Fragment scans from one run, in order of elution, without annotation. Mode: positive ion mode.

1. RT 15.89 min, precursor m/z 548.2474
- Vs [60-100%]: 342.189,386.180
- S [25-60%]: 387.184
- M [5-25%]: 128.082,139.101,192.118,211.079,220.122,229.034,343.194,347.218,368.164,373.196,434.016,458.222,484.264,504.245,533.091

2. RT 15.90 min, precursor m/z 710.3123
- Vs [60-100%]: 386.177
- S [25-60%]: 387.178
- M [5-25%]: 97.041,166.062,243.041,329.072,342.188,343.202,415.766,416.087,430.056,496.534,548.244,552.090,559.579,617.914,622.093,623.088

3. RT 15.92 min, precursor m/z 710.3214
- Vs [60-100%]: 386.179
- S [25-60%]: 342.187
- M [5-25%]: 187.080,343.194,387.186
- W [0-5%]: 178.105,187.123,209.146,226.111,337.167,368.177,388.186,457.744,486.930,496.245,561.154,574.885,622.074

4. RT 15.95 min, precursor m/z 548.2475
- Vs [60-100%]: 386.181
- S [25-60%]: 342.188
- M [5-25%]: 343.185,387.182
- W [0-5%]: 368.168,388.181

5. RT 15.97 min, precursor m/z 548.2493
- Vs [60-100%]: 342.188,386.179
- M [5-25%]: 343.189,387.184
- W [0-5%]: 324.179,351.154,386.119

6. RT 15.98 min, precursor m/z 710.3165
- Vs [60-100%]: 386.180
- M [5-25%]: 342.184,387.183,548.254
- W [0-5%]: 622.093

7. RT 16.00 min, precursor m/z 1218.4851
- Vs [60-100%]: 405.116
- S [25-60%]: 225.035,243.047,274.135,472.224,567.183
- M [5-25%]: 310.154,311.154,406.135,406.211,473.233,474.237,564.231,622.086,729.245,836.767,1200.472,1218.493

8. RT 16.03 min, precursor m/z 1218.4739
- Vs [60-100%]: 274.132,405.115
- S [25-60%]: 243.051,1218.484
- M [5-25%]: 207.018,225.037,244.120,275.137,310.155,311.162,406.119,454.212,472.224,473.228,567.190,729.259,1200.491,1201.475

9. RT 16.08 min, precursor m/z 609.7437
- Vs [60-100%]: 310.157
- S [25-60%]: 127.050,225.037
- M [5-25%]: 98.994,109.041,112.060,152.066,207.028,243.049,244.118,292.147,306.077,311.159,312.154,472.222
- W [0-5%]: 128.070,473.228,491.243

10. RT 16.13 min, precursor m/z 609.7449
- Vs [60-100%]: 310.155
- S [25-60%]: 127.049,225.037,472.222
- M [5-25%]: 98.992,166.101,171.019,243.044,264.146,292.140,293.096,293.142,311.157,426.214,468.570,473.234,474.244,595.162

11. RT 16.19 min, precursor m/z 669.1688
- Vs [60-100%]: 622.082
- M [5-25%]: 97.037,128.077,152.068,244.186,293.015,400.848,420.129,432.078,477.039,538.295,540.070,541.069,558.107,560.892,622.263,626.844,660.325

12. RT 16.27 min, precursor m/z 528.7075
- Vs [60-100%]: 310.158
- S [25-60%]: 314.139
- M [5-25%]: 97.037,121.057,127.051,152.078,178.111,208.093,225.043,281.111,292.143,311.179,421.963,437.172,452.033,455.213,472.216,473.226

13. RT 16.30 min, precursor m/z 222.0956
- Vs [60-100%]: 176.087
- S [25-60%]: 222.095
- M [5-25%]: 103.063,105.078,117.072,118.035,130.078,131.084,132.089,133.081,148.089,158.072,159.074,178.096,194.097,201.943,204.080,205.088

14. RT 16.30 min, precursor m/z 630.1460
- Vs [60-100%]: 112.060
- M [5-25%]: 107.060,113.064,130.104,145.063,179.088,182.060,227.093,292.128,306.079,335.138,343.803,421.116,472.216,488.577,505.206,529.233,532.147

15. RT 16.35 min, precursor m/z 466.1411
- Vs [60-100%]: 254.110
- S [25-60%]: 152.070,178.086,190.089,208.098,236.098
- M [5-25%]: 111.943,113.060,118.060,199.078,209.107,255.110,258.966,284.141,307.050,317.097,332.007,369.041

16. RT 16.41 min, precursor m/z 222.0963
- Vs [60-100%]: 176.087,222.094
- S [25-60%]: 130.076,131.085,158.071
- M [5-25%]: 103.062,105.079,117.064,131.060,132.092,133.098,148.086,149.075,175.081,177.090,194.098,204.089
- W [0-5%]: 118.076

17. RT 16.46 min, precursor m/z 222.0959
- Vs [60-100%]: 176.086,222.096
- S [25-60%]: 130.076
- M [5-25%]: 103.063,105.081,117.068,121.074,131.082,132.093,158.073,177.091,178.089,194.100,204.081
- W [0-5%]: 105.055,149.083,161.060,206.095

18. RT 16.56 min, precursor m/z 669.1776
- Vs [60-100%]: 622.086
- S [25-60%]: 623.088
- M [5-25%]: 112.058,133.047,152.075,153.073,173.154,201.108,225.103,225.137,254.114,420.132,425.957,455.039,478.034,521.211,558.062,623.423

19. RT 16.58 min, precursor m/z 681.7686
- Vs [60-100%]: 622.087
- S [25-60%]: 127.052,225.036,292.127
- M [5-25%]: 109.039,114.106,194.987,226.045,243.045,274.109,359.984,454.205,549.683,616.273,623.088,634.270,634.301,641.247

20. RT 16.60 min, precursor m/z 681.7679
- Vs [60-100%]: 622.091
- M [5-25%]: 127.049,152.102,168.079,225.042,263.966,292.132,310.152,344.181,436.170,439.098,454.191,455.181,472.209,513.206,618.304,623.075,634.099

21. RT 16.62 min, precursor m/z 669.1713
- Vs [60-100%]: 622.083
- S [25-60%]: 623.094
- M [5-25%]: 98.053,98.993,112.054,152.069,170.058,215.107,261.060,266.006,270.068,423.119,436.017,446.911,479.031,500.092,558.097,629.376

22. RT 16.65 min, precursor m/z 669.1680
- Vs [60-100%]: 152.072,622.084
- S [25-60%]: 112.061
- M [5-25%]: 97.036,176.076,194.080,368.208,372.102,426.160,436.215,456.022,469.237,474.081,476.865,478.039,518.105,602.077,623.087

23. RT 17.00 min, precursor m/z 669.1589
- Vs [60-100%]: 622.089
- M [5-25%]: 112.061,136.069,137.075,152.042,152.068,243.073,344.040,404.052,420.131,429.077,456.074,459.106,472.005,540.033,558.128,623.084,624.296

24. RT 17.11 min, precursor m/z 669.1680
- Vs [60-100%]: 622.082
- S [25-60%]: 112.061,152.070
- M [5-25%]: 129.971,157.118,188.081,212.181,224.093,274.967,338.887,420.123,473.256,478.022,490.006,558.068,622.016,623.092,632.285

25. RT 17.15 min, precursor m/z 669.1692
- Vs [60-100%]: 622.090
- S [25-60%]: 112.061
- M [5-25%]: 141.018,152.068,154.010,208.090,306.086,324.094,377.864,425.022,427.082,468.836,476.050,476.184,478.044,540.049,623.093
- W [0-5%]: 177.005

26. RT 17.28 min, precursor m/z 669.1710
- Vs [60-100%]: 622.088
- S [25-60%]: 152.070
- M [5-25%]: 112.059,177.021,227.102,255.110,301.086,335.979,371.079,420.113,421.137,426.824,445.106,540.052,544.755,560.116,621.995,623.070

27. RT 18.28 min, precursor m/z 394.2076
- Vs [60-100%]: 137.035,258.178
- S [25-60%]: 112.096,326.191,394.206
- M [5-25%]: 115.096,138.037,154.065,175.139,214.186,241.155,251.124,259.174,276.127,293.144,348.867,359.234,377.225

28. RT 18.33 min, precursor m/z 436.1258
- Vs [60-100%]: 178.088,224.099
- M [5-25%]: 138.078,179.088,225.098,433.273,434.292
- W [0-5%]: 114.065,137.085,137.124,153.054,162.061,167.088,190.090,254.092,390.210,391.068,405.683

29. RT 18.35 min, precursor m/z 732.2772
- Vs [60-100%]: 274.133,310.157
- S [25-60%]: 127.051,225.035,244.120,292.141
- M [5-25%]: 178.100,229.126,243.048,245.121,264.143,275.122,293.146,311.155,375.173,382.126,411.192,623.089

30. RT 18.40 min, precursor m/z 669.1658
- Vs [60-100%]: 622.084
- S [25-60%]: 112.059,152.070
- M [5-25%]: 100.018,219.098,267.148,268.074,320.168,324.092,325.109,420.117,462.000,491.793,540.042,574.195,623.100,624.087,667.291

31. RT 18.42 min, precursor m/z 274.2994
- Vs [60-100%]: 274.298
- M [5-25%]: 149.107,244.076,256.281
- W [0-5%]: 135.098,158.080,167.103,169.196,171.073,177.090,189.069,210.085,212.073,216.065,230.102,230.270,240.995,257.287

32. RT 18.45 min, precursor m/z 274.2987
- Vs [60-100%]: 274.297
- M [5-25%]: 106.095,256.287
- W [0-5%]: 102.099,105.878,147.088,168.122,172.089,211.097,212.254,228.250,230.270,231.268,244.080,254.186,254.270,257.292,261.146

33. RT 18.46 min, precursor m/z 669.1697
- Vs [60-100%]: 622.083
- S [25-60%]: 112.058,152.070
- M [5-25%]: 97.035,229.176,235.017,242.068,284.123,312.154,413.178,420.122,423.153,445.212,471.684,482.174,583.274,589.133,623.084

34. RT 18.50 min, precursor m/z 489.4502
- Vs [60-100%]: 444.392
- S [25-60%]: 445.389,489.451
- M [5-25%]: 118.096,120.079,123.059,175.139,196.129,221.147,229.094,247.029,248.106,254.971,257.066,396.882,426.396,427.372,446.393

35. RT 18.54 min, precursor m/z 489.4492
- Vs [60-100%]: 444.389
- S [25-60%]: 445.405,489.451
- M [5-25%]: 116.080,148.085,177.133,190.152,197.103,204.134,227.084,253.105,285.148,301.947,308.197,330.130,395.172,426.370,444.330

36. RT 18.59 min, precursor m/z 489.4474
- Vs [60-100%]: 444.389
- S [25-60%]: 445.395,489.454
- M [5-25%]: 107.058,108.968,120.092,125.072,127.065,182.039,217.101,227.158,233.067,280.144,334.168,369.314,426.380,446.396,485.118

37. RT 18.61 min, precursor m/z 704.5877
- Vs [60-100%]: 563.549
- S [25-60%]: 564.554,565.556
- M [5-25%]: 95.092,97.039,116.047,164.937,168.151,251.256,255.197,262.910,277.078,313.299,363.136,567.421,593.302,605.590,658.319

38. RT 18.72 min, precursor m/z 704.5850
- Vs [60-100%]: 563.555
- S [25-60%]: 564.562
- M [5-25%]: 135.125,239.259,294.296,325.305,565.556
- W [0-5%]: 109.106,137.148,202.136,313.302,430.225,437.165,469.244,527.225,562.536,571.273,622.077

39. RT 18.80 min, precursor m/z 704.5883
- Vs [60-100%]: 563.559
- S [25-60%]: 564.558
- M [5-25%]: 95.092,121.110,151.161,219.154,233.243,239.254,313.293,341.246,564.507,565.568,661.357
- W [0-5%]: 125.143,193.107,294.301,343.074,563.658

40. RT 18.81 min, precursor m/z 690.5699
- Vs [60-100%]: 549.540,550.544
- M [5-25%]: 121.112,237.242,280.285,551.538
- W [0-5%]: 124.952,145.062,192.032,223.161,239.263,250.127,263.126,282.301,331.958,418.096,427.279,441.240

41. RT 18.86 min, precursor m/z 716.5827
- Vs [60-100%]: 575.557
- S [25-60%]: 576.558
- M [5-25%]: 107.090,121.112,127.121,137.137,155.086,195.120,233.254,265.276,311.284,355.217,357.243,510.292,511.281,521.873,577.561,578.570

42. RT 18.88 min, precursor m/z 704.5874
- Vs [60-100%]: 563.554
- S [25-60%]: 564.557
- M [5-25%]: 239.257,565.566
- W [0-5%]: 173.041,294.308,325.305,326.301,329.161

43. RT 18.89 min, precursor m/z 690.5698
- Vs [60-100%]: 549.538
- S [25-60%]: 550.539
- M [5-25%]: 237.244,239.254,551.539
- W [0-5%]: 97.109,121.110,135.128,137.142,139.160,211.119,221.245,242.306,251.126,280.287,311.277,339.199,427.317

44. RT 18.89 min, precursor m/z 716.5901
- Vs [60-100%]: 575.555
- S [25-60%]: 576.554
- M [5-25%]: 97.075,97.109,121.112,151.158,153.141,209.146,237.242,339.316,399.156,405.264,510.288,526.120,542.237,572.522,577.563,578.558

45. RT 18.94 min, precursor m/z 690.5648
- Vs [60-100%]: 549.536
- S [25-60%]: 550.545
- M [5-25%]: 111.131,237.244,239.257,551.554
- W [0-5%]: 121.115,142.953,238.242,240.268,280.292,281.293,282.304,311.299,313.193,313.302,426.190

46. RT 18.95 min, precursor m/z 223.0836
- Vs [60-100%]: 209.030
- S [25-60%]: 130.074,191.010,192.013
- M [5-25%]: 119.040,123.054,151.062,193.013,210.029

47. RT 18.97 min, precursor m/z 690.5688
- Vs [60-100%]: 549.537
- S [25-60%]: 550.543
- M [5-25%]: 237.242,239.259,280.290,551.548
- W [0-5%]: 109.107,123.126,149.146,219.226,221.133,238.240,311.283

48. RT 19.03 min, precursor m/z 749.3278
- Vs [60-100%]: 749.332
- M [5-25%]: 181.099,569.329,604.585,659.334,659.424,660.341,703.315
- W [0-5%]: 97.127,135.125,202.972,245.001,327.014,370.932,410.180,449.289,464.343,518.254

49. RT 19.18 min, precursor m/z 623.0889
- Vs [60-100%]: 540.055,623.088
- S [25-60%]: 476.040,478.033,558.067
- M [5-25%]: 269.961,289.971,291.969,311.976,331.982,351.988,373.997,394.005,414.014,416.009,456.031,541.059
- W [0-5%]: 458.029

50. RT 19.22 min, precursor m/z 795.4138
- Vs [60-100%]: 795.415
- M [5-25%]: 705.395
- W [0-5%]: 97.077,112.087,131.050,141.103,164.938,173.104,260.181,335.176,352.214,353.264,371.189,508.286,579.328,659.392,707.535,725.583

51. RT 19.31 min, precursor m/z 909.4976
- Vs [60-100%]: 909.489
- M [5-25%]: 171.086,192.104,216.092,227.113,241.148,287.177,298.204,311.152,333.226,357.109,386.207,447.198,549.544,662.560,734.533,811.446,907.542

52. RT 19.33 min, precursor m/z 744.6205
- Vs [60-100%]: 603.589
- S [25-60%]: 604.588,605.593
- M [5-25%]: 109.109,123.125,149.148,163.160,185.020,265.127,265.274,279.290,295.179,308.332,320.254,353.344,415.259,481.299,659.320

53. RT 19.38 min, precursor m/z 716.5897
- Vs [60-100%]: 575.555
- S [25-60%]: 576.553,577.570
- M [5-25%]: 121.114,149.144,237.241,265.272,313.310,578.574
- W [0-5%]: 97.109,164.026,197.099,259.160,280.289,312.749,339.319,572.518,713.553

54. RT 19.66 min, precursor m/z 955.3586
- Vs [60-100%]: 554.058
- M [5-25%]: 164.928,179.119,218.059,231.069,253.087,276.099,339.169,341.096,352.232,539.363,549.565,550.320,555.066,556.067,569.362,751.503,955.369

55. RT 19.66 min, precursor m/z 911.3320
- Vs [60-100%]: 554.055
- M [5-25%]: 137.148,147.111,182.181,191.148,195.083,203.191,214.152,235.169,313.152,507.146,555.065,556.056,850.465,909.384,909.468,909.638,911.326

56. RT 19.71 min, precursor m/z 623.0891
- Vs [60-100%]: 540.058,623.090
- S [25-60%]: 478.035
- M [5-25%]: 331.986,351.995,394.008,414.018,416.010,456.028,476.041,541.061,558.071
- W [0-5%]: 287.978,289.973,291.970,353.993,458.027,479.031

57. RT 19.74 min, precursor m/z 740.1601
- Vs [60-100%]: 740.162
- S [25-60%]: 242.156,603.593
- M [5-25%]: 120.981,121.069,125.062,131.053,131.109,150.086,164.026,185.095,195.103,323.223,576.537,577.581,597.543,599.560,737.418

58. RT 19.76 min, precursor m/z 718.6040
- Vs [60-100%]: 575.557,577.577
- S [25-60%]: 576.559,578.577
- M [5-25%]: 95.094,109.114,123.052,135.136,219.117,223.088,239.265,252.137,265.286,279.191,308.330,339.324,401.190,579.570

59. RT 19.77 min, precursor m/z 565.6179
- Vs [60-100%]: 282.303,310.340
- S [25-60%]: 283.310,299.338
- M [5-25%]: 281.321,282.235,288.180,295.964,300.337,309.351,311.345,346.177,363.322,481.569,519.307,563.425,563.640,565.615

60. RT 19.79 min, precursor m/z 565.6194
- Vs [60-100%]: 310.339
- S [25-60%]: 281.320,282.304,311.345
- M [5-25%]: 132.996,133.915,174.109,241.059,251.068,283.306,297.947,299.335,304.195,309.358,313.088,323.947,327.366,477.256

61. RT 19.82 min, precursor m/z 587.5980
- Vs [60-100%]: 587.605
- M [5-25%]: 123.052,135.019,169.174,177.134,181.100,243.002,291.257,300.744,301.122,320.246,346.289,359.235,396.248,421.259,460.324,469.369,558.083

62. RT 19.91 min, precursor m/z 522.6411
- Vs [60-100%]: 522.642
- M [5-25%]: 233.136,297.962,299.975,323.176
- W [0-5%]: 164.933,170.071,197.139,203.089,251.959,295.961,325.194,352.086,359.207,391.212,461.346,463.396,519.541

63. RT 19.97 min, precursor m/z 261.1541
- Vs [60-100%]: 261.155
- M [5-25%]: 95.080,102.104,133.081,145.094,154.095,160.103,163.132,176.140,178.147,185.061,200.106,202.143,217.061,218.202,245.163
- W [0-5%]: 107.094,215.138

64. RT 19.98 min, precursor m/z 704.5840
- Vs [60-100%]: 563.555,564.560
- M [5-25%]: 97.110,127.161,132.996,135.128,159.030,178.080,221.071,223.081,258.163,274.122,294.302,343.150,344.931,429.137,479.331,566.566

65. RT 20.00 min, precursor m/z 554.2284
- Vs [60-100%]: 223.086,299.090,355.104
- S [25-60%]: 225.066,226.071,285.034,286.036,356.108,551.676
- M [5-25%]: 224.083,281.070,281.962,283.968,287.030,300.087,303.052,304.037,357.097

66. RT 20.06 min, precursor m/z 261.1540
- Vs [60-100%]: 261.153
- M [5-25%]: 97.038,107.058,148.086,151.121,154.988,157.073,161.113,163.100,178.138,180.137,188.144,193.100,200.142,202.114,206.134,208.124,219.146

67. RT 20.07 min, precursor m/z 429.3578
- Vs [60-100%]: 429.359
- M [5-25%]: 158.977,427.338
- W [0-5%]: 107.091,132.999,143.149,166.105,167.124,176.074,184.097,223.023,225.034,231.065,256.142,362.221,382.264,387.218,427.255

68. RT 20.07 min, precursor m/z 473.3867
- Vs [60-100%]: 473.388
- S [25-60%]: 471.366
- M [5-25%]: 122.988,123.089,135.019,201.028,212.992,231.016,312.043,351.309
- W [0-5%]: 257.203,328.148,339.248,345.267,383.002,417.334,440.257,455.364

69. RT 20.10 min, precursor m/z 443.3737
- Vs [60-100%]: 443.374
- M [5-25%]: 129.113,131.020,132.997,183.011,184.078,184.995,217.058,237.009,251.060,261.144,269.016,315.222,327.159,373.104,382.268,399.276,441.357

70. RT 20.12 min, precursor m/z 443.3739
- Vs [60-100%]: 443.372
- M [5-25%]: 175.046,212.986,237.132,251.064
- W [0-5%]: 168.131,181.096,199.153,247.032,251.167,254.107,285.147,291.004,367.272,385.215,387.260,409.053,441.367

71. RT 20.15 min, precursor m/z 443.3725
- Vs [60-100%]: 443.377
- M [5-25%]: 123.052,127.049,131.017,143.060,239.045,251.052,303.217,310.179,312.209,441.331,441.360
- W [0-5%]: 229.156,264.177,336.185,343.259,373.212,377.274

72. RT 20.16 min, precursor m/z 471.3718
- Vs [60-100%]: 471.374
- M [5-25%]: 101.080,110.067,132.999,158.980,200.968,226.981
- W [0-5%]: 109.114,123.048,161.028,173.098,216.075,226.063,261.194,389.243,428.222,452.288,455.351

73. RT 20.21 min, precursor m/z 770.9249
- Vs [60-100%]: 226.972
- M [5-25%]: 158.977,216.944,251.058,362.958,430.950
- W [0-5%]: 176.089,294.967,352.932,363.961,377.284,498.936,569.010

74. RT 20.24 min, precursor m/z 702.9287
- Vs [60-100%]: 226.971
- M [5-25%]: 158.978,294.969,362.958,430.950
- W [0-5%]: 227.975,563.553

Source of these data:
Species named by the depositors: Colostethus panamansis
Instrument: maXis
Study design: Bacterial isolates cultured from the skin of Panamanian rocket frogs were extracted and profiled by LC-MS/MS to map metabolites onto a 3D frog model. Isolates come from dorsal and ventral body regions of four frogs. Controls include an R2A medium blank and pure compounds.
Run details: setting: ventral skin; extract: ethyl acetate; medium: R2A broth
Data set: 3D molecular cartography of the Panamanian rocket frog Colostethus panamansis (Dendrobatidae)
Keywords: Colostethus panamansis, 3D molecular cartography, skin-associated bacteria
MassIVE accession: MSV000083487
